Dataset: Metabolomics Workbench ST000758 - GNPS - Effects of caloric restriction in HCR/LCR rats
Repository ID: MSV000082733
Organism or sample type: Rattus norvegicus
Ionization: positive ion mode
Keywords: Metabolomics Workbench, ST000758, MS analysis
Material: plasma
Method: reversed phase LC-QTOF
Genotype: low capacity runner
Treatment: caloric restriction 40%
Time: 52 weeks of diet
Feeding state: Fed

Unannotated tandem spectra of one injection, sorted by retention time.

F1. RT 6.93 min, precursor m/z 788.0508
<peaks>
86.098  3;
125.000  8;
184.074  100;
185.076  36;
785.076  11
</peaks>

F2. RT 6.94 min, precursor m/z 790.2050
<peaks>
125.001  3;
184.074  100;
185.077  32;
186.077  26;
187.080  4;
369.350  5;
775.600  3;
776.617  22;
777.620  3;
786.600  31;
787.599  21;
788.596  4
</peaks>

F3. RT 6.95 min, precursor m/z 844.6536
<peaks>
184.073  11;
786.600  100;
844.651  19
</peaks>

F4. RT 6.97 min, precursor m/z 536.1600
<peaks>
147.067  7;
149.045  5;
207.035  2;
221.083  2;
223.068  3;
265.022  3;
266.994  3;
281.052  64;
299.061  16;
324.979  2;
326.967  11;
341.019  8;
359.027  3;
415.036  23;
503.104  26;
519.139  24;
536.166  100
</peaks>

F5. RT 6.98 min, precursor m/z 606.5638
<peaks>
89.062  3;
133.086  2;
177.113  3;
239.150  27;
259.205  2;
285.237  3;
285.249  3;
313.276  10;
337.268  2;
337.281  2;
421.358  2;
522.635  2;
526.425  3;
571.469  10;
571.498  2;
589.471  8;
589.492  5;
606.566  100
</peaks>

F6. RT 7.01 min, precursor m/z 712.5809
<peaks>
365.320  5;
367.337  7;
369.352  15;
383.333  100;
384.336  5;
385.340  5;
659.542  3;
677.550  11;
695.560  27;
712.581  37
</peaks>

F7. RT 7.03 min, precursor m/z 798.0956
<peaks>
184.073  100;
185.078  4;
369.350  11;
391.282  5;
502.331  7;
625.520  7;
626.522  5;
749.501  10;
750.512  9;
786.601  68;
787.606  58;
798.084  30
</peaks>

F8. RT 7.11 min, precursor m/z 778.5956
<peaks>
184.073  2;
357.208  1;
369.351  17;
370.354  1;
375.223  1;
479.330  1;
481.357  1;
505.358  2;
534.519  1;
577.522  1;
705.399  1;
720.591  4;
725.566  2;
743.573  11;
743.648  1;
761.560  1;
761.595  2;
778.589  100
</peaks>

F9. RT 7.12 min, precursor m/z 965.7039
<peaks>
413.267  6;
414.268  3;
545.380  1;
546.387  2;
574.515  17;
575.520  28;
617.518  2;
618.537  3;
644.466  1;
790.628  2;
794.630  1;
912.736  4;
912.763  2;
930.683  1;
930.719  2;
947.732  1;
948.707  2;
965.707  100
</peaks>

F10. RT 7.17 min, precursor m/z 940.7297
<peaks>
275.199  2;
277.217  5;
293.215  4;
369.350  2;
589.482  4;
595.490  1;
605.486  2;
613.477  16;
615.511  1;
627.462  2;
629.473  15;
643.455  15;
887.666  2;
887.695  5;
905.685  41;
923.696  34;
923.753  2;
940.719  100
</peaks>

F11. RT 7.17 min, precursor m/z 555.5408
<peaks>
264.268  12;
265.273  29;
266.275  20;
267.277  7;
283.284  4;
284.289  4;
370.355  4;
519.524  9;
535.529  7;
537.535  100
</peaks>

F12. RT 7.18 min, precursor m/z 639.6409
<peaks>
88.113  49;
264.266  8;
509.186  2;
510.183  5;
510.284  3;
534.526  28;
552.498  2;
552.532  7;
552.559  3;
565.250  2;
566.247  2;
566.342  2;
579.482  3;
622.315  31;
622.405  10;
622.427  6;
639.640  100
</peaks>

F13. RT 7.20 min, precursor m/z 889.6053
<peaks>
163.113  8;
184.073  10;
219.172  55;
362.170  9;
363.181  10;
524.270  11;
564.351  12;
581.336  10;
686.376  28;
742.419  9;
742.460  17;
743.448  24;
782.482  9;
798.494  14;
799.511  100;
854.664  12;
872.672  9;
889.607  94
</peaks>

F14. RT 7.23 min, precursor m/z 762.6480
<peaks>
86.098  3;
125.000  9;
184.074  100;
184.963  6;
492.343  4;
510.355  7;
760.151  19
</peaks>

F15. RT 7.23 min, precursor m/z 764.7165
<peaks>
184.074  100;
185.076  38;
186.078  16;
762.150  8
</peaks>

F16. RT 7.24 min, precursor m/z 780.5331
<peaks>
184.073  14;
227.128  24;
369.351  33;
397.386  9;
467.370  7;
481.352  10;
483.367  51;
489.356  21;
507.367  86;
509.377  15;
575.504  55;
639.565  11;
707.440  11;
745.594  100;
762.601  37;
763.505  32;
763.599  48;
764.608  14
</peaks>

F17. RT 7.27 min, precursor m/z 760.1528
<peaks>
184.074  100;
185.077  5;
391.203  3;
579.527  5;
579.547  4
</peaks>

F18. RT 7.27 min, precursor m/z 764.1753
<peaks>
125.000  3;
184.074  100;
185.077  21;
186.078  4
</peaks>

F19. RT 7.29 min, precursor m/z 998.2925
<peaks>
221.084  1;
223.063  1;
266.998  1;
281.052  4;
297.080  1;
299.061  1;
341.018  4;
355.070  14;
371.100  18;
415.036  1;
429.088  13;
445.119  11;
503.107  6;
519.139  3;
725.167  1;
810.584  1;
963.247  8;
998.286  100
</peaks>

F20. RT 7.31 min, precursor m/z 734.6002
<peaks>
161.133  4;
184.074  80;
233.228  4;
313.179  4;
331.189  8;
349.201  14;
366.224  4;
367.336  8;
369.352  100;
370.358  7;
383.334  10;
573.487  11;
616.174  4;
699.535  16;
716.561  9;
717.546  32;
732.238  4
</peaks>

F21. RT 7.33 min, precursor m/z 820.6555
<peaks>
184.073  17;
758.500  4;
760.506  8;
762.600  100
</peaks>

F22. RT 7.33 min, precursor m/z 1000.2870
<peaks>
341.015  3;
355.070  8;
356.074  5;
371.099  10;
372.102  5;
373.103  3;
429.088  5;
430.090  3;
431.092  5;
445.123  6;
447.121  5;
505.114  3;
575.502  5;
577.514  5;
947.688  6;
965.249  14;
965.704  5;
1000.285  100
</peaks>

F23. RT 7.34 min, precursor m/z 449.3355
<peaks>
59.063  80;
449.338  100
</peaks>

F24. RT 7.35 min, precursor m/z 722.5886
<peaks>
579.532  12;
580.534  18;
581.540  100
</peaks>

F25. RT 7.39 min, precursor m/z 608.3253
<peaks>
225.058  3;
261.223  3;
272.207  2;
273.211  4;
279.116  4;
280.120  5;
281.122  5;
282.122  3;
313.275  8;
335.258  5;
336.180  3;
337.184  4;
337.270  2;
338.188  2;
496.197  5;
573.487  39;
591.498  4;
608.325  100
</peaks>

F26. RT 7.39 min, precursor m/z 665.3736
<peaks>
159.079  12;
215.143  21;
241.063  8;
259.071  9;
271.205  7;
279.111  6;
297.126  10;
305.035  8;
315.134  9;
361.098  11;
417.154  15;
485.272  5;
511.203  26;
567.263  100;
605.491  5;
623.326  56;
630.550  4;
665.366  31
</peaks>

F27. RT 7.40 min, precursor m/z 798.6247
<peaks>
149.022  1;
184.073  11;
185.075  1;
219.175  2;
317.212  1;
369.352  11;
391.286  7;
395.248  1;
397.383  1;
657.581  1;
703.565  1;
745.578  2;
763.590  2;
763.629  1;
780.631  1;
781.611  1;
788.611  1;
798.631  100
</peaks>

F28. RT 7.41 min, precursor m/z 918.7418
<peaks>
277.218  6;
293.211  4;
467.376  3;
505.352  3;
507.404  4;
545.383  5;
573.486  6;
589.483  24;
591.496  3;
605.475  14;
627.462  24;
761.592  10;
783.610  7;
801.623  13;
865.692  35;
883.699  53;
901.713  7;
918.734  100
</peaks>

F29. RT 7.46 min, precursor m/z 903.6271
<peaks>
219.175  28;
362.169  5;
363.183  3;
524.273  3;
564.340  7;
581.343  6;
632.331  4;
686.381  4;
742.445  6;
743.446  10;
782.505  4;
798.503  3;
799.511  43;
816.637  9;
850.699  47;
868.698  8;
886.709  4;
903.636  100
</peaks>

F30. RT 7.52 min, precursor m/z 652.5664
<peaks>
60.085  1;
100.114  3;
101.114  2;
102.128  34;
369.347  8;
369.368  6;
652.561  100
</peaks>

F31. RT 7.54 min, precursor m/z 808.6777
<peaks>
88.113  23;
184.073  11;
262.256  8;
264.268  12;
509.348  7;
551.504  17;
577.512  10;
610.599  12;
625.517  8;
628.602  41;
646.619  11;
749.504  16;
755.626  5;
773.606  7;
773.638  7;
790.653  100;
791.598  12;
791.640  15
</peaks>

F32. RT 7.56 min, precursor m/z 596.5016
<peaks>
83.084  1;
135.115  1;
313.272  2;
313.287  2;
339.284  7;
339.303  2;
369.352  23;
371.359  3;
518.453  4;
519.473  2;
561.492  20;
561.582  6;
579.455  15;
579.565  5;
596.507  100
</peaks>

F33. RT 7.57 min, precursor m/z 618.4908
<peaks>
130.063  3;
135.117  4;
161.098  3;
161.130  5;
163.152  1;
171.081  1;
175.146  3;
189.089  2;
189.112  2;
203.184  1;
243.214  2;
250.145  27;
257.223  2;
369.351  38;
370.348  2;
601.458  6;
616.515  4;
618.488  100
</peaks>

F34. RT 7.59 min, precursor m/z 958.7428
<peaks>
183.102  6;
369.351  36;
391.282  2;
545.357  2;
549.479  3;
551.448  14;
568.474  16;
575.499  10;
577.513  2;
625.449  2;
659.445  2;
661.477  4;
667.452  4;
905.672  2;
905.706  6;
923.705  12;
941.703  6;
958.730  100
</peaks>

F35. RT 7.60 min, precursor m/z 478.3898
<peaks>
88.113  100;
478.385  66
</peaks>

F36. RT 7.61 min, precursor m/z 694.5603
<peaks>
369.353  8;
383.329  9;
397.295  10;
421.292  14;
549.488  3;
575.500  39;
579.535  78;
659.539  2;
677.547  11;
694.555  100
</peaks>

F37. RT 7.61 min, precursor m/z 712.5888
<peaks>
147.116  3;
161.134  3;
291.192  5;
293.214  9;
309.204  10;
367.334  17;
369.350  100;
659.539  4;
677.546  26;
695.546  5;
695.571  4;
712.582  64
</peaks>

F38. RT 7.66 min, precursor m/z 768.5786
<peaks>
161.132  2;
243.213  3;
369.351  49;
383.370  12;
435.309  3;
494.355  3;
551.515  3;
575.506  8;
577.515  5;
686.439  3;
719.551  14;
727.360  3;
727.383  4;
733.540  2;
733.591  10;
751.570  2;
751.616  3;
768.574  100
</peaks>

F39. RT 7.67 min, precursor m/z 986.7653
<peaks>
324.325  2;
575.503  9;
576.507  4;
577.516  11;
596.494  3;
601.520  2;
602.517  1;
603.535  2;
659.515  1;
687.505  2;
695.494  3;
743.562  2;
769.637  1;
915.690  4;
933.717  18;
951.726  21;
969.744  8;
986.761  100
</peaks>

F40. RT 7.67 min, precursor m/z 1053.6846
<peaks>
163.113  5;
211.138  12;
219.176  41;
370.359  5;
562.287  5;
724.388  8;
976.735  7;
993.638  12;
1000.753  19;
1018.720  5;
1018.754  5;
1035.750  14;
1035.814  5;
1036.422  9;
1036.449  14;
1036.670  15;
1036.730  8;
1053.677  100
</peaks>

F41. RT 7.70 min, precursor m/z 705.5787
<peaks>
147.118  2;
229.193  3;
243.205  2;
301.214  5;
303.236  7;
317.223  3;
318.211  4;
319.223  7;
321.253  3;
337.237  9;
337.259  5;
369.350  47;
370.355  11;
371.360  9;
385.339  4;
669.563  5;
687.562  7;
705.581  100
</peaks>

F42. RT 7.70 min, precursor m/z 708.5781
<peaks>
369.354  7;
391.288  2;
409.298  4;
411.309  12;
435.309  25;
437.318  3;
495.253  3;
495.276  3;
549.494  3;
551.328  3;
575.501  52;
607.382  8;
663.457  14;
667.226  4;
667.247  4;
691.561  4;
708.577  100
</peaks>

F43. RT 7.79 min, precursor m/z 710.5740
<peaks>
289.179  3;
307.191  8;
325.202  10;
369.352  95;
411.309  5;
437.328  14;
439.342  7;
465.361  5;
549.485  9;
577.514  8;
669.233  3;
675.539  7;
693.546  16;
710.582  100
</peaks>

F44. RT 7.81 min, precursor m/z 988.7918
<peaks>
575.505  15;
577.520  97;
578.522  15;
579.520  11;
601.519  15;
602.522  8;
603.530  39;
653.475  17;
671.480  9;
679.492  12;
877.701  9;
891.716  9;
893.710  11;
917.721  36;
935.729  100;
953.739  84;
971.746  38;
985.583  9
</peaks>

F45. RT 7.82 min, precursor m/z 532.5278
<peaks>
89.061  4;
115.025  3;
143.018  27;
151.097  23;
161.033  5;
329.214  34;
347.223  7;
515.414  100;
532.528  50
</peaks>

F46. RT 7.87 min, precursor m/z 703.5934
<peaks>
147.117  4;
161.132  4;
317.211  19;
335.222  19;
369.352  100;
383.332  5;
685.553  23
</peaks>

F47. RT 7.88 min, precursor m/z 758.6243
<peaks>
184.073  100;
295.228  7;
369.352  78;
370.354  5;
617.581  7;
663.569  21;
723.592  13;
756.127  5
</peaks>

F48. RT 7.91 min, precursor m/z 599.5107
<peaks>
59.065  13;
59.075  2;
121.124  1;
231.103  7;
340.289  1;
398.399  8;
564.479  2;
564.513  24;
599.511  100
</peaks>

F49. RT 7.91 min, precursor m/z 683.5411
<peaks>
109.103  10;
135.120  3;
147.119  2;
175.159  5;
215.175  3;
315.195  25;
369.349  33;
369.362  4;
370.369  5;
371.355  7;
383.334  7;
606.536  6;
610.409  11;
665.588  9;
665.622  18;
666.448  4;
666.476  24;
683.543  100
</peaks>

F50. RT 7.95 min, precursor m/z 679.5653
<peaks>
95.085  4;
233.231  6;
277.221  4;
295.223  4;
367.335  9;
369.353  31;
370.359  9;
383.332  100;
385.330  3;
385.346  5;
661.542  4;
662.554  11;
679.559  95
</peaks>

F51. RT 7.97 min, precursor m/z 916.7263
<peaks>
289.186  2;
549.485  3;
549.510  2;
573.509  2;
575.502  10;
577.514  3;
599.438  2;
601.445  3;
617.440  4;
619.453  2;
625.443  5;
643.450  8;
811.644  2;
863.671  2;
863.707  2;
881.692  16;
899.690  15;
916.717  100
</peaks>

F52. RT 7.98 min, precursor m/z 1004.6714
<peaks>
339.292  5;
391.284  9;
392.285  9;
393.294  5;
550.326  46;
577.515  14;
601.503  5;
603.526  6;
613.552  7;
768.498  17;
919.744  5;
933.702  5;
933.725  7;
951.734  38;
969.738  29;
986.667  11;
986.699  10;
1004.677  100
</peaks>

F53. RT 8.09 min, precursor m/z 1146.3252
<peaks>
221.087  1;
266.999  1;
281.052  2;
297.083  1;
299.063  1;
341.018  2;
355.070  11;
371.102  12;
429.089  9;
445.120  8;
503.107  4;
519.137  2;
577.127  1;
889.233  1;
1086.648  2;
1095.259  1;
1111.288  9;
1146.326  100
</peaks>

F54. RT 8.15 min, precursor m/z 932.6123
<peaks>
199.075  8;
219.174  49;
255.137  23;
311.200  16;
595.468  9;
603.531  5;
614.486  5;
615.487  7;
617.512  5;
618.515  4;
619.521  4;
764.423  8;
820.486  20;
876.549  36;
879.741  100;
897.745  48;
915.706  7;
932.613  60
</peaks>

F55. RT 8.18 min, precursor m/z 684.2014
<peaks>
73.052  2;
147.066  1;
207.030  3;
221.081  3;
267.000  3;
281.050  3;
295.099  4;
326.966  2;
341.020  15;
355.069  9;
359.035  4;
369.353  3;
370.356  4;
400.987  1;
429.088  25;
489.054  3;
665.568  1;
684.205  100
</peaks>

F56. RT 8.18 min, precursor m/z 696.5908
<peaks>
161.131  3;
203.180  2;
243.208  2;
257.223  2;
275.204  3;
293.212  8;
311.223  4;
367.335  15;
369.351  69;
383.330  14;
577.517  4;
579.529  2;
581.543  7;
661.557  17;
678.618  2;
679.557  11;
679.589  3;
696.587  100
</peaks>

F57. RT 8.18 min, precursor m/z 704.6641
<peaks>
147.117  4;
317.210  5;
318.214  4;
335.221  9;
336.225  7;
367.338  5;
369.351  100;
370.355  34;
686.559  4;
687.558  9
</peaks>

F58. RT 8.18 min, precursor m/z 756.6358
<peaks>
369.352  17;
370.356  4;
397.290  5;
423.317  6;
577.519  100;
721.601  5
</peaks>

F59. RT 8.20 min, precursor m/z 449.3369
<peaks>
59.064  96;
449.338  100
</peaks>

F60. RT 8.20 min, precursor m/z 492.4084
<peaks>
57.072  4;
88.113  3;
102.129  60;
107.050  20;
149.060  50;
163.112  8;
167.068  35;
205.121  4;
251.050  5;
307.111  15;
363.177  24;
419.241  8;
419.351  100;
419.377  4;
424.356  4;
475.296  27;
475.317  4;
475.414  83
</peaks>
